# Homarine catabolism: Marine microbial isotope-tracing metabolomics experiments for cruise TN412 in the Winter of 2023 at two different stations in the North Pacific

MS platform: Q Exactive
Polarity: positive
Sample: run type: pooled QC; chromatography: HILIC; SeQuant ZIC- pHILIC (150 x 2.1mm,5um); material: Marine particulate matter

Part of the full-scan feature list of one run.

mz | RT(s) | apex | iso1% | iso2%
135.117 | 3 | 2.3e5 | - | -
143.107 | 3 | 2.2e5 | - | -
170.027 | 3 | 1.1e5 | - | -
149.045 | 3 | 9.7e4 | - | -
159.027 | 3 | 8.2e4 | - | -
163.039 | 3 | 3.8e4 | - | -
89.060 | 3 | 3.7e5 | - | -
109.102 | 3 | 3.6e5 | - | -
107.086 | 3 | 3.2e5 | - | -
371.101 | 3 | 2.9e5 | - | -
121.101 | 3 | 2.8e5 | - | -
136.022 | 3 | 2.6e5 | - | -
121.029 | 3 | 2.4e5 | - | -
135.080 | 3 | 2.2e5 | - | -
153.055 | 3 | 2.1e5 | - | -
153.127 | 3 | 1.9e5 | - | -
137.132 | 3 | 1.8e5 | - | -
151.112 | 3 | 1.8e5 | - | -
145.122 | 3 | 1.6e5 | - | -
111.117 | 3 | 1.6e5 | - | -
137.060 | 3 | 1.5e5 | - | -
169.122 | 3 | 1.4e5 | - | -
97.102 | 3 | 1.2e5 | - | -
159.138 | 3 | 1.1e5 | - | -
71.086 | 3 | 9.9e4 | - | -
153.091 | 3 | 9.7e4 | - | -
157.122 | 3 | 8.9e4 | - | -
171.138 | 3 | 7.7e4 | - | -
133.101 | 3 | 7.5e4 | - | -
167.107 | 3 | 7.1e4 | - | -
159.011 | 3 | 6.5e4 | - | -
161.096 | 3 | 4.6e4 | - | -
149.096 | 4 | 1.1e5 | - | -
155.107 | 4 | 9.9e4 | - | -
169.086 | 4 | 6.3e4 | - | -
185.154 | 4 | 5.3e4 | - | -
163.075 | 4 | 5.3e4 | - | -
228.105 | 4 | 4.3e4 | - | -
169.158 | 4 | 3.2e4 | - | -
228.069 | 5 | 2.8e5 | - | -
81.045 | 5 | 2.7e5 | - | -
210.058 | 5 | 2.3e5 | - | -
94.066 | 5 | 1.7e5 | - | -
116.071 | 5 | 1.5e5 | - | -
184.043 | 5 | 8.3e4 | - | -
392.287 | 5 | 5.6e4 | - | -
213.859 | 5 | 3.4e4 | - | -
214.255 | 6 | 6.3e4 | - | -
199.180 | 6 | 4.5e4 | - | -
96.081 | 7 | 2.7e5 | - | -
164.921 | 7 | 2.6e5 | - | -
319.895 | 7 | 2.6e5 | - | -
100.051 | 7 | 2.2e5 | - | -
116.107 | 7 | 2.0e5 | - | -
224.881 | 7 | 1.9e5 | - | -
136.062 | 7 | 1.8e5 | - | -
112.076 | 7 | 1.7e5 | - | -
107.967 | 7 | 1.7e5 | - | -
253.924 | 7 | 1.6e5 | - | -
204.913 | 7 | 1.5e5 | - | -
168.069 | 7 | 1.5e5 | - | -
80.949 | 7 | 1.5e5 | - | -
132.102 | 7 | 1.3e5 | - | -
60.056 | 7 | 1.3e5 | - | -
290.853 | 7 | 1.2e5 | - | -
101.108 | 7 | 1.1e5 | - | -
226.905 | 7 | 1.1e5 | - | -
125.108 | 7 | 1.0e5 | - | -
330.846 | 7 | 8.7e4 | - | -
213.931 | 7 | 7.6e4 | - | -
130.086 | 7 | 7.1e4 | - | -
526.884 | 8 | 3.5e5 | - | -
424.864 | 8 | 3.3e5 | - | -
632.848 | 8 | 3.2e5 | - | -
548.865 | 8 | 3.0e5 | - | -
570.847 | 8 | 2.3e5 | - | -
369.135 | 8 | 2.2e5 | - | -
654.830 | 8 | 1.9e5 | - | -
397.166 | 8 | 1.8e5 | - | -
435.182 | 8 | 1.7e5 | - | -
520.355 | 8 | 1.2e5 | - | -
592.829 | 8 | 1.1e5 | - | -
314.903 | 8 | 9.1e4 | - | -
738.812 | 8 | 8.9e4 | - | -
258.054 | 8 | 7.5e4 | - | -
590.856 | 8 | 6.9e4 | - | -
60.064 | 8 | 4.1e4 | - | -
342.887 | 8 | 3.8e4 | - | -
339.264 | 9 | 3.3e5 | 23 | -
144.927 | 9 | 2.2e5 | - | -
362.093 | 9 | 1.5e5 | - | -
508.847 | 9 | 1.4e5 | - | -
354.099 | 9 | 1.4e5 | - | -
358.892 | 9 | 1.2e5 | - | -
334.944 | 9 | 1.2e5 | - | -
530.828 | 9 | 8.5e4 | - | -
250.892 | 9 | 8.1e4 | - | -
358.234 | 9 | 6.5e4 | - | -
286.212 | 9 | 5.5e4 | - | -
123.957 | 9 | 4.0e4 | - | -
208.939 | 10 | 2.6e5 | - | -
358.919 | 10 | 2.1e5 | - | -
800.811 | 10 | 1.9e5 | - | -
716.830 | 10 | 1.8e5 | - | -
552.811 | 10 | 1.7e5 | - | -
428.276 | 10 | 1.5e5 | - | -
610.865 | 10 | 1.4e5 | - | -
236.922 | 10 | 1.1e5 | - | -
694.848 | 10 | 1.1e5 | - | -
257.153 | 10 | 1.1e5 | - | -
676.811 | 10 | 8.8e4 | - | -
822.794 | 10 | 8.2e4 | - | -
407.150 | 10 | 7.7e4 | - | -
112.175 | 10 | 6.9e4 | - | -
643.838 | 10 | 5.5e4 | - | -
215.077 | 10 | 4.4e4 | - | -
290.884 | 10 | 4.0e4 | - | -
64.016 | 11 | 1.8e5 | - | -
486.840 | 11 | 1.6e5 | - | -
778.830 | 11 | 8.7e4 | - | -
685.829 | 11 | 4.6e4 | - | -
527.884 | 11 | 3.7e4 | - | -
294.952 | 12 | 2.2e5 | - | -
884.793 | 12 | 5.3e4 | - | -
130.065 | 12 | 3.4e4 | - | -
95.019 | 13 | 1.1e5 | - | -
275.914 | 13 | 1.0e5 | - | -
193.095 | 13 | 6.5e4 | - | -
614.811 | 13 | 6.2e4 | - | -
400.916 | 13 | 5.8e4 | - | -
270.038 | 13 | 4.7e4 | - | -
169.980 | 13 | 3.7e4 | - | -
166.975 | 14 | 8.7e4 | - | -
256.059 | 14 | 6.7e4 | - | -
170.950 | 14 | 4.1e4 | - | -
429.279 | 14 | 4.0e4 | - | -
362.023 | 15 | 5.1e4 | - | -
316.188 | 15 | 4.9e4 | - | -
112.421 | 15 | 4.8e4 | - | -
67.042 | 15 | 4.7e4 | - | -
436.342 | 15 | 6.3e4 | - | -
69.045 | 15 | 5.0e4 | - | -
115.076 | 15 | 3.2e4 | - | -
114.128 | 15 | 3.2e4 | - | -
64.016 | 17 | 3.1e5 | - | -
68.050 | 17 | 4.6e4 | - | -
108.081 | 18 | 7.2e4 | - | -
484.898 | 18 | 4.1e4 | - | -
106.065 | 18 | 3.5e4 | - | -
104.009 | 18 | 3.3e4 | - | -
252.025 | 19 | 5.3e4 | - | -
89.108 | 21 | 9.1e4 | - | -
72.081 | 22 | 3.0e5 | - | -
80.050 | 22 | 9.8e4 | - | -
310.061 | 23 | 3.9e4 | - | -
335.978 | 24 | 4.8e4 | - | -
88.113 | 25 | 1.0e5 | - | -
112.175 | 25 | 5.8e4 | - | -
112.051 | 26 | 4.8e4 | - | -
74.061 | 27 | 2.4e5 | - | -
101.071 | 29 | 3.0e5 | - | -
140.082 | 29 | 2.2e5 | - | -
137.082 | 29 | 1.1e5 | - | -
81.045 | 29 | 1.0e5 | - | -
102.067 | 29 | 1.0e5 | - | -
136.087 | 29 | 9.1e4 | - | -
126.103 | 29 | 6.0e4 | - | -
126.066 | 29 | 5.9e4 | - | -
108.056 | 29 | 3.9e4 | - | -
195.088 | 29 | 3.7e4 | - | -
96.089 | 30 | 3.5e5 | - | -
212.033 | 30 | 1.3e5 | - | -
104.071 | 31 | 3.0e5 | - | -
105.045 | 32 | 4.2e4 | - | -
112.051 | 32 | 3.2e4 | - | -
112.421 | 34 | 4.4e4 | - | -
66.035 | 34 | 3.9e4 | - | -
152.047 | 34 | 3.2e4 | - | -
91.030 | 36 | 8.7e4 | - | -
111.067 | 37 | 4.1e4 | - | -
122.097 | 38 | 5.2e4 | - | -
152.082 | 38 | 3.5e4 | - | -
114.066 | 38 | 3.4e4 | - | -
98.985 | 38 | 3.4e4 | - | -
484.898 | 39 | 3.2e4 | - | -
74.061 | 43 | 2.3e5 | - | -
105.044 | 43 | 3.9e4 | - | -
96.045 | 43 | 3.8e4 | - | -
112.062 | 43 | 3.5e4 | - | -
159.030 | 44 | 3.3e4 | - | -
105.045 | 45 | 4.6e4 | - | -
112.076 | 47 | 3.2e4 | - | -
112.175 | 51 | 4.3e4 | - | -
112.421 | 52 | 4.3e4 | - | -
141.113 | 52 | 3.3e4 | - | -
112.087 | 55 | 3.2e5 | - | -
122.071 | 55 | 2.3e5 | - | -
125.082 | 55 | 1.8e5 | - | -
140.082 | 55 | 1.6e5 | - | -
137.082 | 55 | 1.5e5 | - | -
136.087 | 55 | 1.1e5 | - | -
151.098 | 55 | 8.9e4 | - | -
149.082 | 55 | 6.6e4 | - | -
152.082 | 55 | 6.4e4 | - | -
164.093 | 55 | 5.2e4 | - | -
108.056 | 55 | 4.1e4 | - | -
195.088 | 55 | 3.6e4 | - | -
108.081 | 59 | 4.7e4 | - | -
234.185 | 60 | 4.4e4 | - | -
135.102 | 60 | 4.1e4 | - | -
112.200 | 60 | 3.3e4 | - | -
136.062 | 62 | 4.1e4 | - | -
329.280 | 62 | 3.9e4 | - | -
115.095 | 62 | 3.5e4 | - | -
297.041 | 62 | 3.4e4 | - | -
179.093 | 65 | 4.1e4 | - | -
123.056 | 65 | 3.8e4 | - | -
138.103 | 65 | 3.6e4 | - | -
241.003 | 65 | 3.4e4 | - | -
85.077 | 65 | 3.1e5 | - | -
112.051 | 69 | 4.7e4 | - | -
217.089 | 72 | 3.4e4 | - | -
708.511 | 73 | 4.7e4 | - | -
680.479 | 73 | 3.2e4 | - | -
554.176 | 74 | 3.8e4 | - | -
82.014 | 75 | 3.7e4 | - | -
293.692 | 76 | 5.4e4 | - | -
492.324 | 76 | 4.4e4 | - | -
159.030 | 76 | 4.3e4 | - | -
485.359 | 78 | 7.0e4 | 37 | -
103.087 | 79 | 3.1e5 | - | -
102.067 | 79 | 2.5e5 | - | -
140.082 | 79 | 2.1e5 | - | -
87.056 | 79 | 2.1e5 | - | -
89.071 | 79 | 1.9e5 | - | -
84.056 | 79 | 1.8e5 | - | -
137.082 | 79 | 1.6e5 | - | -
128.082 | 79 | 1.5e5 | - | -
117.066 | 79 | 1.3e5 | - | -
115.087 | 79 | 1.2e5 | - | -
114.066 | 79 | 1.1e5 | - | -
151.097 | 79 | 9.1e4 | - | -
152.082 | 79 | 6.0e4 | - | -
100.051 | 79 | 5.8e4 | - | -
69.045 | 79 | 5.5e4 | - | -
163.098 | 79 | 4.7e4 | - | -
149.082 | 79 | 4.7e4 | - | -
96.056 | 79 | 4.4e4 | - | -
365.207 | 79 | 3.5e4 | - | -
68.050 | 79 | 3.4e4 | - | -
88.051 | 79 | 3.4e4 | - | -
105.070 | 80 | 7.5e4 | - | -
265.196 | 80 | 3.2e4 | - | -
392.191 | 81 | 2.0e5 | 19 | -
293.191 | 81 | 1.5e5 | - | -
442.338 | 81 | 1.1e5 | 23 | -
522.294 | 81 | 5.3e4 | - | -
450.233 | 81 | 3.3e4 | - | -
257.267 | 81 | 3.3e4 | - | -
288.290 | 81 | 3.2e4 | - | -
415.211 | 82 | 1.4e5 | 22 | -
384.296 | 83 | 1.6e5 | 21 | -
446.237 | 83 | 4.1e4 | - | -
294.206 | 83 | 3.9e4 | - | -
461.273 | 84 | 4.5e4 | - | -
445.234 | 86 | 1.3e5 | - | -
416.228 | 86 | 6.8e4 | - | -
251.201 | 86 | 5.4e4 | - | -
433.242 | 87 | 1.6e5 | 30 | -
324.238 | 87 | 6.1e4 | - | -
367.269 | 87 | 5.2e4 | - | -
295.190 | 87 | 4.5e4 | - | -
149.023 | 87 | 2.9e5 | - | -
325.126 | 87 | 6.0e4 | - | -
464.252 | 87 | 5.7e4 | - | -
177.055 | 87 | 5.3e4 | - | -
169.086 | 87 | 4.6e4 | - | -
352.196 | 87 | 4.1e4 | - | -
684.343 | 87 | 4.0e4 | - | -
331.209 | 87 | 3.9e4 | - | -
112.050 | 87 | 3.3e4 | - | -
273.185 | 87 | 3.3e4 | - | -
514.286 | 88 | 3.2e5 | 28 | -
316.212 | 88 | 2.9e5 | 19 | -
309.227 | 88 | 2.3e5 | 20 | -
326.254 | 88 | 1.3e5 | - | -
586.307 | 88 | 8.1e4 | - | -
364.197 | 88 | 7.0e4 | - | -
408.223 | 88 | 6.2e4 | - | -
280.191 | 88 | 4.6e4 | - | -
260.151 | 88 | 4.4e4 | - | -
324.202 | 88 | 4.4e4 | - | -
303.144 | 88 | 4.3e4 | - | -
318.300 | 88 | 3.5e4 | - | -
317.175 | 88 | 3.5e4 | - | -
152.047 | 88 | 3.4e4 | - | -
348.202 | 89 | 7.2e4 | - | -
112.421 | 89 | 4.3e4 | - | -
236.113 | 89 | 3.3e4 | - | -
335.978 | 90 | 3.2e4 | - | -
259.148 | 91 | 2.8e5 | - | -
330.264 | 91 | 3.3e4 | - | -
319.190 | 91 | 3.2e4 | - | -
158.154 | 92 | 1.4e5 | - | -
239.128 | 92 | 5.1e4 | - | -
101.060 | 92 | 5.1e4 | - | -
191.128 | 92 | 4.4e4 | - | -
366.227 | 92 | 4.2e4 | - | -
315.196 | 92 | 4.1e4 | - | -
181.122 | 92 | 4.1e4 | - | -
364.213 | 92 | 3.3e4 | - | -
221.170 | 93 | 1.3e5 | - | -
267.195 | 93 | 3.9e4 | - | -
147.080 | 93 | 3.8e4 | - | -
191.164 | 94 | 4.1e4 | - | -
112.175 | 94 | 3.6e4 | - | -
346.222 | 95 | 5.1e4 | - | -
396.223 | 95 | 3.6e4 | - | -
287.149 | 96 | 3.0e5 | 15 | -
251.185 | 96 | 1.4e5 | - | -
139.112 | 96 | 7.9e4 | - | -
211.097 | 96 | 6.9e4 | - | -
147.080 | 96 | 6.6e4 | - | -
272.186 | 96 | 6.0e4 | - | -
300.217 | 96 | 4.2e4 | - | -
305.159 | 96 | 4.1e4 | - | -
310.186 | 96 | 4.0e4 | - | -
302.233 | 96 | 3.8e4 | - | -
473.199 | 97 | 3.0e5 | 18 | -
350.217 | 97 | 2.1e5 | 22 | -
323.170 | 97 | 1.9e5 | - | -
322.186 | 97 | 1.7e5 | 13 | -
173.081 | 97 | 1.6e5 | - | -
234.134 | 97 | 1.4e5 | - | -
105.070 | 97 | 1.1e5 | - | -
271.115 | 97 | 1.0e5 | - | -
229.107 | 97 | 9.8e4 | - | -
368.228 | 97 | 5.9e4 | - | -
327.142 | 97 | 5.6e4 | - | -
163.075 | 97 | 5.4e4 | - | -
269.211 | 97 | 5.1e4 | - | -
183.117 | 97 | 5.1e4 | - | -
524.270 | 97 | 5.0e4 | - | -
207.159 | 97 | 5.0e4 | - | -
221.672 | 97 | 4.8e4 | - | -
195.138 | 97 | 4.7e4 | - | -
155.070 | 97 | 4.6e4 | - | -
121.101 | 97 | 3.8e4 | - | -
192.138 | 97 | 3.6e4 | - | -
354.212 | 97 | 3.5e4 | - | -
74.061 | 98 | 2.7e5 | - | -
294.191 | 98 | 1.7e5 | - | -
228.196 | 98 | 1.0e5 | - | -
340.197 | 98 | 8.6e4 | - | -
451.217 | 98 | 6.6e4 | - | -
255.159 | 98 | 6.4e4 | - | -
105.045 | 98 | 5.4e4 | - | -
113.060 | 98 | 5.0e4 | - | -
200.201 | 98 | 4.5e4 | - | -
111.044 | 98 | 3.9e4 | - | -
262.165 | 98 | 3.7e4 | - | -
109.065 | 98 | 3.5e4 | - | -
496.275 | 99 | 2.8e5 | 25 | -
180.159 | 99 | 2.4e5 | - | -
246.243 | 99 | 1.9e5 | - | -
460.274 | 99 | 1.6e5 | - | -
211.109 | 99 | 1.5e5 | - | -
410.202 | 99 | 1.3e5 | - | -
370.207 | 99 | 1.2e5 | - | -
149.060 | 99 | 5.4e4 | - | -
140.011 | 99 | 5.2e4 | - | -
233.091 | 99 | 5.1e4 | - | -
424.218 | 99 | 4.8e4 | - | -
433.207 | 99 | 4.4e4 | - | -
209.117 | 99 | 4.3e4 | - | -
155.047 | 99 | 4.0e4 | - | -
290.160 | 99 | 3.9e4 | - | -
197.154 | 99 | 3.5e4 | - | -
352.160 | 99 | 3.2e4 | - | -
107.071 | 99 | 1.7e5 | - | -
89.060 | 99 | 8.0e4 | - | -
129.070 | 99 | 7.4e4 | - | -
298.186 | 99 | 6.7e4 | - | -
209.154 | 99 | 5.4e4 | - | -
169.122 | 99 | 3.6e4 | - | -
125.090 | 99 | 3.3e4 | - | -
237.133 | 99 | 3.2e4 | - | -
288.253 | 100 | 1.6e5 | 25 | -
119.086 | 100 | 8.1e4 | - | -
97.065 | 100 | 6.5e4 | - | -
123.117 | 100 | 5.8e4 | - | -
171.117 | 100 | 5.7e4 | - | -
223.096 | 100 | 5.3e4 | - | -
100.051 | 100 | 3.3e4 | - | -
520.333 | 101 | 5.6e4 | - | -
366.176 | 101 | 4.5e4 | - | -
261.133 | 101 | 4.5e4 | - | -
303.121 | 101 | 3.5e4 | - | -
171.149 | 102 | 2.4e5 | 10 | -
291.272 | 102 | 1.4e5 | - | -
